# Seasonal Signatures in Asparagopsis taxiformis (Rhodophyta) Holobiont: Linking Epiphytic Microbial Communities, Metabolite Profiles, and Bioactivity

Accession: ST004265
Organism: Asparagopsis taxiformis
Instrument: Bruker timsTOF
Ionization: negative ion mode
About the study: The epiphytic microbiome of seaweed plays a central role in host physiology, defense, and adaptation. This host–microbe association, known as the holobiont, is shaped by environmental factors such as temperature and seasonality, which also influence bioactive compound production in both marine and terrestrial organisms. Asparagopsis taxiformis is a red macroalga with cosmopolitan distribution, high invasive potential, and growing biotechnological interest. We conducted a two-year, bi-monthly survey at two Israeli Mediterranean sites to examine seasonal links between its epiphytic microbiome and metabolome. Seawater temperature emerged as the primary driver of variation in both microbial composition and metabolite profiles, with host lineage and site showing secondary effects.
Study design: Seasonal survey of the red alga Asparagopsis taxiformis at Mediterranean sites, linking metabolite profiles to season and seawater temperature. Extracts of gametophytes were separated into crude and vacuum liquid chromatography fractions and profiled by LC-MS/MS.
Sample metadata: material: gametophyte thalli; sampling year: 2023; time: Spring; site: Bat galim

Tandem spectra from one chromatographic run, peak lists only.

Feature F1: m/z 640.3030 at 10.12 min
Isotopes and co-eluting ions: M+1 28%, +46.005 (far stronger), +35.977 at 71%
ProductMz;Rel. Int.
161.0970;16
309.2823;100
310.2847;35

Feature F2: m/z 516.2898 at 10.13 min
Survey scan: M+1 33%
ProductMz;Rel. Int.
126.9035;100
159.0452;75

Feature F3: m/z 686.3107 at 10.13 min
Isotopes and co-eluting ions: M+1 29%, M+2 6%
ProductMz;Rel. Int.
126.9060;31
296.2626;14
312.2913;100
313.2916;16
391.0196;11
476.2775;13
477.2768;13
516.2803;11
580.2744;10
641.5719;45

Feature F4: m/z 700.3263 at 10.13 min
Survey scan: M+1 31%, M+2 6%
ProductMz;Rel. Int.
126.9061;6
264.9890;6
312.2916;100
313.2942;21
456.2679;8
476.2773;16
496.2808;10
516.2895;14
641.5757;37
642.5776;15

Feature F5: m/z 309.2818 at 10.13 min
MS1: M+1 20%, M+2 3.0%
ProductMz;Rel. Int.
291.2722;6
309.2805;100

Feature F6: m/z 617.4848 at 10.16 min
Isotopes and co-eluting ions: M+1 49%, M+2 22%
ProductMz;Rel. Int.
126.9052;44
283.2641;57
284.2694;56
363.1838;87
364.1855;44
531.3746;61
533.3845;22
601.4527;100
602.4559;44
617.4827;54

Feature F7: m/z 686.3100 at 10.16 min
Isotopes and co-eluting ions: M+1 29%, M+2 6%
ProductMz;Rel. Int.
126.9053;20
312.2923;100
313.2953;19
457.2745;12
476.2759;16
489.3917;11
516.2905;12
560.2763;11
641.5754;26
652.5811;10

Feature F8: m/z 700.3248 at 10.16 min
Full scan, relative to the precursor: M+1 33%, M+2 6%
ProductMz;Rel. Int.
312.2920;100
313.2834;7
313.2968;14
456.2675;12
476.2740;11
496.2840;16
497.2888;8
516.2898;16
641.5728;35
642.5765;6

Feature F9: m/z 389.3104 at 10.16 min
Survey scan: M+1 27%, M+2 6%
ProductMz;Rel. Int.
140.0814;73
329.2884;88
331.2813;100

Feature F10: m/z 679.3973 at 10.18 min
ProductMz;Rel. Int.
126.9056;80
677.4513;11
679.3998;100

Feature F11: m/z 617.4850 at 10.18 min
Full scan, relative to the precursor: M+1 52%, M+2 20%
ProductMz;Rel. Int.
283.2647;87
284.2660;56
363.1863;100
364.1889;44
531.3740;80
532.3787;51
601.4470;91
602.4539;56
603.4554;26
617.4821;28

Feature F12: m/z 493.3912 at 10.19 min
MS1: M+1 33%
ProductMz;Rel. Int.
126.9044;23
227.2039;17
363.1850;58
433.2638;100

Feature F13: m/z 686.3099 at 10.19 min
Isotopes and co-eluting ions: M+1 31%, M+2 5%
ProductMz;Rel. Int.
126.9050;73
312.2922;77
312.3056;31
313.2956;27
476.2778;32
496.2819;21
641.5422;22
641.5765;100
642.5737;45

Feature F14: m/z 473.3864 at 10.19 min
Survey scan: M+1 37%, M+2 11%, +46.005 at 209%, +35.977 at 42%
ProductMz;Rel. Int.
126.9033;9
473.3869;100

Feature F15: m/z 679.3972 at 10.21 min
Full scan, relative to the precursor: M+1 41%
ProductMz;Rel. Int.
126.9057;100
677.4460;10
679.3989;97

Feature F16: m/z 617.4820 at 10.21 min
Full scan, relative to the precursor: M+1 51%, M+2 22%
ProductMz;Rel. Int.
126.9045;63
283.2649;26
284.2685;52
363.1855;100
364.1853;30
531.3776;94
532.3737;25
601.4498;85
602.4539;45
617.4843;36

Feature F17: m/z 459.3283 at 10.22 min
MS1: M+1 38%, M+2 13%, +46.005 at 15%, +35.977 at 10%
ProductMz;Rel. Int.
459.3261;100

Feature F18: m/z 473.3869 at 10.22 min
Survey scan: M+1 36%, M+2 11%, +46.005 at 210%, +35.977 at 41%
ProductMz;Rel. Int.
387.2768;13
388.2714;11
457.3506;9
473.3874;100

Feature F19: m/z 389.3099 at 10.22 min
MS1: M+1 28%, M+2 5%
ProductMz;Rel. Int.
329.2892;100

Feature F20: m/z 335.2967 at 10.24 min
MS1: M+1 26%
ProductMz;Rel. Int.
335.2955;100

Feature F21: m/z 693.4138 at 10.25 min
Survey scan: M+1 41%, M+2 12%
ProductMz;Rel. Int.
126.9055;38
172.8453;17
407.2534;12
693.4144;100

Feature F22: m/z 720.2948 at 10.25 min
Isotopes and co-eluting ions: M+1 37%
ProductMz;Rel. Int.
126.9054;30
282.2767;36
284.2978;60
285.2995;23
312.2947;34
328.2863;100
329.2920;24
559.8336;23

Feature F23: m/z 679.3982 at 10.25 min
ProductMz;Rel. Int.
126.9052;100
364.1822;7
679.3961;28

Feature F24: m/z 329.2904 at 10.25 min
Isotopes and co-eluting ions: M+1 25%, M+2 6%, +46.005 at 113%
ProductMz;Rel. Int.
103.0236;3
172.0724;2
206.1775;4
269.2486;3
283.2650;85
284.2693;9
311.2785;9
312.2802;4
313.2570;9
329.2893;100

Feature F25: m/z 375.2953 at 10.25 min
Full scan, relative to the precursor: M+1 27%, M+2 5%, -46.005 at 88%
ProductMz;Rel. Int.
375.3210;100

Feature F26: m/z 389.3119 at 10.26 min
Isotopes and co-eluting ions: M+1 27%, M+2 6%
ProductMz;Rel. Int.
329.2890;100

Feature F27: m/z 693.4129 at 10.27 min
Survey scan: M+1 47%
ProductMz;Rel. Int.
126.9049;43
172.8408;6
216.8362;6
283.2639;11
309.2836;7
411.2472;7
693.4095;100

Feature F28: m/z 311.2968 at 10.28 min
ProductMz;Rel. Int.
310.2818;35
310.2972;8
311.1686;4
311.2957;100
311.3207;4

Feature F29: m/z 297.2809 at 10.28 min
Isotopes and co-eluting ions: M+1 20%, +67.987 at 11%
ProductMz;Rel. Int.
221.0719;8
297.2816;100

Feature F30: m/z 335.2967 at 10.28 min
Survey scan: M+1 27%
ProductMz;Rel. Int.
335.2802;30
335.2971;100

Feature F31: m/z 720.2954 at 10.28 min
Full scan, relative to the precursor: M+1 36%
ProductMz;Rel. Int.
126.9052;100
216.8032;16
284.2975;49
285.2954;19
312.2927;38
313.2845;21
313.2964;19
328.2719;16
328.2885;51

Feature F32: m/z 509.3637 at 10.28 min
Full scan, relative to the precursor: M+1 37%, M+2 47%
ProductMz;Rel. Int.
126.9056;100
152.0020;43
172.9081;43
333.4269;42

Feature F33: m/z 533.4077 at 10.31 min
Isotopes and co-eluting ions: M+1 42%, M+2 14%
ProductMz;Rel. Int.
126.9044;8
457.3545;2
467.2346;3
473.3854;100
474.3871;39
475.3913;9

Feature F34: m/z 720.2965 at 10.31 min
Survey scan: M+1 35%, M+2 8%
ProductMz;Rel. Int.
126.9056;100
262.8379;17
284.2961;41
285.3010;22
312.2924;25
328.2891;37
476.9415;18

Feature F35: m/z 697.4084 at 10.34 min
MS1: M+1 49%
ProductMz;Rel. Int.
126.9058;67
236.0577;40
281.2505;19
312.2928;29
494.6535;24
697.4114;100

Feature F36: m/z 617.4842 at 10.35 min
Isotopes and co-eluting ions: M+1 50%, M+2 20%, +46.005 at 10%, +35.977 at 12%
ProductMz;Rel. Int.
126.9044;45
283.2608;25
284.2669;26
311.2943;32
363.1831;49
364.1932;28
531.3752;100
532.3710;28
601.4546;68
617.4833;33

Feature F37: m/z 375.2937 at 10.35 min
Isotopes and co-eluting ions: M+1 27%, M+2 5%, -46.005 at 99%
ProductMz;Rel. Int.
329.2891;100

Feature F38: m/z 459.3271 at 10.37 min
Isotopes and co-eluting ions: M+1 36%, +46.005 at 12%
ProductMz;Rel. Int.
297.2806;35
397.3134;23
459.3273;100

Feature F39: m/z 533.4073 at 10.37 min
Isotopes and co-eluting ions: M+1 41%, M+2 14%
ProductMz;Rel. Int.
126.9065;9
199.1720;2
387.2747;2
457.3540;3
473.3868;100
473.4730;2
474.3579;2
474.3882;40
475.3869;12

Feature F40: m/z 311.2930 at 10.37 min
ProductMz;Rel. Int.
267.1091;5
311.2971;100

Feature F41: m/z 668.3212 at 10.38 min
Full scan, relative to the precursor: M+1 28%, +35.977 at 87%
ProductMz;Rel. Int.
126.9063;100
310.2809;33
312.2885;55
312.2991;34
534.3761;36
563.3532;38

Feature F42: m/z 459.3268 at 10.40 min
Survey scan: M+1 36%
ProductMz;Rel. Int.
419.3449;25
459.3294;100

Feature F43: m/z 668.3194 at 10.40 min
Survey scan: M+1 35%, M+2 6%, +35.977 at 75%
ProductMz;Rel. Int.
126.9072;69
226.9947;32
309.2821;55
312.2921;100
313.2941;43
458.2831;35
533.3568;55
534.3546;39
620.4689;29

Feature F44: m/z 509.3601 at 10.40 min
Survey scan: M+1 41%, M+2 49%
ProductMz;Rel. Int.
509.2605;100

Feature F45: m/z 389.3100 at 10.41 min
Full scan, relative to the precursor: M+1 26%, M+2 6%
ProductMz;Rel. Int.
329.2906;100

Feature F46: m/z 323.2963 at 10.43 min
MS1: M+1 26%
ProductMz;Rel. Int.
207.2706;7
323.2959;100

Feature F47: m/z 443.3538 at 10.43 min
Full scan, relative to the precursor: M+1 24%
ProductMz;Rel. Int.
112.9742;18
112.9876;49
365.1682;44
396.3943;19
425.3245;19
443.3503;100

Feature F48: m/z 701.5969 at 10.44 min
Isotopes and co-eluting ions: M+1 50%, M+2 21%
ProductMz;Rel. Int.
126.9051;25
227.1996;7
312.2906;27
313.2946;17
395.3853;8
516.2848;7
641.5316;7
641.5742;100
642.5764;41
643.5790;19

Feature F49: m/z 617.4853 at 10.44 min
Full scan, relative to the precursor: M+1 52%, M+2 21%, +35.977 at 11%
ProductMz;Rel. Int.
126.9072;21
283.2642;57
284.2661;24
363.1847;85
364.1861;28
531.3743;86
532.3760;45
601.4534;100
602.4556;47
617.4841;35

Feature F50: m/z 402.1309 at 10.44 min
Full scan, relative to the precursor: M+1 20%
ProductMz;Rel. Int.
402.1310;100

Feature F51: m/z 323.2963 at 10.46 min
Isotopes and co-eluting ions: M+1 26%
ProductMz;Rel. Int.
323.2979;100

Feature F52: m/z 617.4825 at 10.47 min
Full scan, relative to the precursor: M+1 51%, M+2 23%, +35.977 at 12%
ProductMz;Rel. Int.
126.9037;16
283.2657;24
284.2681;23
363.1861;80
364.1880;25
531.3776;40
532.3773;21
601.4507;100
602.4508;26
617.4792;26

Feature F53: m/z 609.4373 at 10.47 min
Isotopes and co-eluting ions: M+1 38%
ProductMz;Rel. Int.
126.9059;26
253.1773;12
253.2166;16
255.2336;20
279.1613;17
281.2494;17
531.3773;13
533.3528;100
534.3541;15
609.4343;30

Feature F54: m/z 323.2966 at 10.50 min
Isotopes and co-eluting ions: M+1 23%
ProductMz;Rel. Int.
323.2968;100

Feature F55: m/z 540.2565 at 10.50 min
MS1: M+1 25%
ProductMz;Rel. Int.
126.9052;100
139.0785;10
389.2557;14
493.3929;9

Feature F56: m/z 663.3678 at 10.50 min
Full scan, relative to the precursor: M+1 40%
ProductMz;Rel. Int.
126.9046;32
363.1867;50
364.1891;14
531.3757;20
532.3744;22
601.4509;37
617.4830;100
618.4882;36
619.3795;24
619.4814;15

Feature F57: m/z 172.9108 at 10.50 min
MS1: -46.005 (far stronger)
ProductMz;Rel. Int.
154.9472;100

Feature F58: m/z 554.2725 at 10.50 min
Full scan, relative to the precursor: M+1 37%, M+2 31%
ProductMz;Rel. Int.
126.9054;100
139.0759;4
169.0867;5
171.1010;4
534.3524;3

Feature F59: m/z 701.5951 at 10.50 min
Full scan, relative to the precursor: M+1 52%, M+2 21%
ProductMz;Rel. Int.
126.9066;18
312.2935;35
312.3152;8
313.2964;11
476.2784;5
496.2799;9
567.4390;5
641.5744;100
642.5752;50
643.5764;21

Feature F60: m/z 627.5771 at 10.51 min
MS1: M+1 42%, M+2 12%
ProductMz;Rel. Int.
126.9049;7
274.3258;2
297.2812;100
298.2820;9
299.2799;3
497.5450;2
562.3850;3

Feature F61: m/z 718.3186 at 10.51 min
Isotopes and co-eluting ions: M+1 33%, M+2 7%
ProductMz;Rel. Int.
282.2777;24
312.2917;100
313.2962;24
314.2946;32
670.6109;20

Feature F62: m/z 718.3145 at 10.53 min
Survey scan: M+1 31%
ProductMz;Rel. Int.
126.9061;23
184.9908;9
312.2924;100
313.2934;14
670.6054;9

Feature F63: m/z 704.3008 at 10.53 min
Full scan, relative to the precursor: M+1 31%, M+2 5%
ProductMz;Rel. Int.
126.9050;18
641.5698;14
642.5729;100
643.5762;51
644.5781;16
645.5727;15

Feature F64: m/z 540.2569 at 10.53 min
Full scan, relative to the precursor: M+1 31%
ProductMz;Rel. Int.
126.9053;100
137.0620;12
339.1991;11
389.2542;20
463.2799;11
479.3114;11

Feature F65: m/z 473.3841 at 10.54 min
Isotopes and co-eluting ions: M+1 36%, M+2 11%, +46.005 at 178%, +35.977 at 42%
ProductMz;Rel. Int.
126.9054;40
219.0809;7
455.3814;5
457.3517;7
473.3865;100

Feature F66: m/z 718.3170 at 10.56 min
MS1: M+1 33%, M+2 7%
ProductMz;Rel. Int.
126.9046;50
299.1984;17
312.2916;100
313.2977;25
716.5982;19

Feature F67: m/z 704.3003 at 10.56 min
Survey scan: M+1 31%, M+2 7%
ProductMz;Rel. Int.
126.9054;14
266.2192;10
312.2932;13
516.2916;12
641.5684;16
642.5743;100
643.5748;34
644.5802;10

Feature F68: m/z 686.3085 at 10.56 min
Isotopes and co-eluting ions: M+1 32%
ProductMz;Rel. Int.
126.9058;27
312.2903;27
313.2951;11
589.0756;12
641.5733;100
642.5899;17

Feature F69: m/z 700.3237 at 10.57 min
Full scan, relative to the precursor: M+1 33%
ProductMz;Rel. Int.
305.0051;7
312.2913;44
313.2929;7
456.2721;8
476.2720;7
477.2845;8
496.2847;7
516.2880;11
641.5753;100
642.5793;45

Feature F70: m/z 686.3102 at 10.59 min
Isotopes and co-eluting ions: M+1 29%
ProductMz;Rel. Int.
126.9041;13
268.2362;10
312.2924;31
313.2938;14
476.2738;16
641.5756;100
642.5799;42

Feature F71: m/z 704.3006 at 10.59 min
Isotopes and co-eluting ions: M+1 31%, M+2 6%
ProductMz;Rel. Int.
126.9059;27
283.2657;56
641.5712;33
642.5775;100
643.5773;72
644.5755;24

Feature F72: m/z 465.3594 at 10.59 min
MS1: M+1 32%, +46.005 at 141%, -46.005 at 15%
ProductMz;Rel. Int.
165.0549;16
344.3020;14
389.2549;42
401.3532;14
405.2852;16
407.2643;100

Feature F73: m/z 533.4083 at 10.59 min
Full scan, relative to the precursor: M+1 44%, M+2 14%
ProductMz;Rel. Int.
126.9047;2
219.0897;4
473.2399;1
473.3860;100
473.8295;1
474.3889;48
475.3806;6

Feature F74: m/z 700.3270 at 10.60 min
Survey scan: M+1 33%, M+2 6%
ProductMz;Rel. Int.
126.9038;6
283.2663;5
312.2910;47
313.2726;5
313.2938;12
456.2729;6
476.2752;8
516.2943;7
641.5753;100
642.5790;35

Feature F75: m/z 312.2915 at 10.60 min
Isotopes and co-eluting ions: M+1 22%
ProductMz;Rel. Int.
312.3004;100

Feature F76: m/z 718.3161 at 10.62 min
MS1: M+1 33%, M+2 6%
ProductMz;Rel. Int.
106.0134;4
126.9042;11
282.2784;5
312.2917;100
313.2950;27
326.2714;4
328.2904;5
493.7798;4
716.5892;5

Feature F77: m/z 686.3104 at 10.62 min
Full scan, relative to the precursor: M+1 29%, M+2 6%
ProductMz;Rel. Int.
126.9066;28
284.9961;15
312.2926;60
313.2980;21
516.2923;15
641.5731;100
642.5693;29

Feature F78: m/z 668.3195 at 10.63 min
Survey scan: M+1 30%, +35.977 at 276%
ProductMz;Rel. Int.
126.9034;100
282.2544;64
533.3491;79
534.3658;64

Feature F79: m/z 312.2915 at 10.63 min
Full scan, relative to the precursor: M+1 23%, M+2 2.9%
ProductMz;Rel. Int.
264.2650;90
264.2733;69
312.2938;100

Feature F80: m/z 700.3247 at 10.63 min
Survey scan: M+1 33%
ProductMz;Rel. Int.
304.9992;7
312.2902;52
313.2953;8
476.2743;8
496.2867;9
516.3005;5
540.2658;5
616.2886;5
641.5740;100
642.5774;26

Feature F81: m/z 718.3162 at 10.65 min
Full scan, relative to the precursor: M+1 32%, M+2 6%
ProductMz;Rel. Int.
126.9050;8
282.2827;2
309.2820;2
312.2924;100
313.2956;22
314.2970;3
356.2850;2
514.2734;2
534.2613;2
578.2708;2

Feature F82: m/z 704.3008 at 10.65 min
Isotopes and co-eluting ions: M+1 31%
ProductMz;Rel. Int.
126.9048;41
283.2559;10
284.2708;11
312.2914;20
641.5757;27
642.5764;100
643.5783;45
644.5677;12
644.5839;10
645.5871;10

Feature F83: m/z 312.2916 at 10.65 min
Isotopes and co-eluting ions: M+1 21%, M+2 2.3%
ProductMz;Rel. Int.
311.2941;100
312.2887;64

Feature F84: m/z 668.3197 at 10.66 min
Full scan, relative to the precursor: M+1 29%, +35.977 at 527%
ProductMz;Rel. Int.
184.0551;71
533.3553;67
620.4813;100
620.4969;58

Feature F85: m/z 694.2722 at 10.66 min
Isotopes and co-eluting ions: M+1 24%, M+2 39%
ProductMz;Rel. Int.
126.9057;100
677.4421;35

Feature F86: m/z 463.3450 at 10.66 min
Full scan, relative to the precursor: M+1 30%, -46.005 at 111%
ProductMz;Rel. Int.
405.2894;100

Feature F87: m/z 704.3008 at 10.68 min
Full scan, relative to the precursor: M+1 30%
ProductMz;Rel. Int.
126.9042;24
228.8318;9
312.2926;77
313.2946;30
641.5674;11
642.5776;100
643.5748;47
644.5793;21

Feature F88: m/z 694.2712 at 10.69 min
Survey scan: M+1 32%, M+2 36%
ProductMz;Rel. Int.
126.9056;100
164.9824;27
218.8333;27

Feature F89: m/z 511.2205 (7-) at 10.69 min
ProductMz;Rel. Int.
126.9058;6
463.3705;3
467.2344;3
509.2619;3
511.2209;100
513.2206;6

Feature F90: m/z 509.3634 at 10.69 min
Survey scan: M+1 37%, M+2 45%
ProductMz;Rel. Int.
363.1812;100

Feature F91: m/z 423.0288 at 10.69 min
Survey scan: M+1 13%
ProductMz;Rel. Int.
365.2852;100

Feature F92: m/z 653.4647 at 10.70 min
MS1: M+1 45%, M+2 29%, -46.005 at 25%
ProductMz;Rel. Int.
112.9859;100
118.9944;5
126.9055;23
162.9832;11
239.0353;5
255.2355;10
282.2848;6
297.2098;5
312.2925;10
653.4622;14

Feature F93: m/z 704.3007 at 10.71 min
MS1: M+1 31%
ProductMz;Rel. Int.
126.9059;21
300.2582;12
312.2919;53
313.2900;19
641.5728;22
642.5789;100
643.5771;42
644.5814;25
645.5754;9
668.1630;7

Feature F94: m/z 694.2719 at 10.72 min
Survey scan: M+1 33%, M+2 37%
ProductMz;Rel. Int.
126.9046;100
218.8327;48
362.3152;51
646.5170;50

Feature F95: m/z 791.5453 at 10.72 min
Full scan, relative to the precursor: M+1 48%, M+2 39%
ProductMz;Rel. Int.
126.9064;31
255.2326;33
507.7717;19
791.5450;100

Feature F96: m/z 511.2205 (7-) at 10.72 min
ProductMz;Rel. Int.
126.9044;4
137.0610;3
341.7353;3
509.2238;3
509.3583;3
511.2191;100
514.0782;2
827.1874;3

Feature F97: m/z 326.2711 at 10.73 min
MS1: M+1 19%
ProductMz;Rel. Int.
282.2785;100

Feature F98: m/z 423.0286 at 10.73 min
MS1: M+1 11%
ProductMz;Rel. Int.
255.2323;12
300.6365;12
365.2843;100

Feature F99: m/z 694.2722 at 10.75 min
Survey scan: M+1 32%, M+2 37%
ProductMz;Rel. Int.
126.9035;100
174.8443;68
408.2571;66

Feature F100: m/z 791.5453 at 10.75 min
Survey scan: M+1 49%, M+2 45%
ProductMz;Rel. Int.
126.9053;16
491.3219;8
789.6680;8
791.5465;100
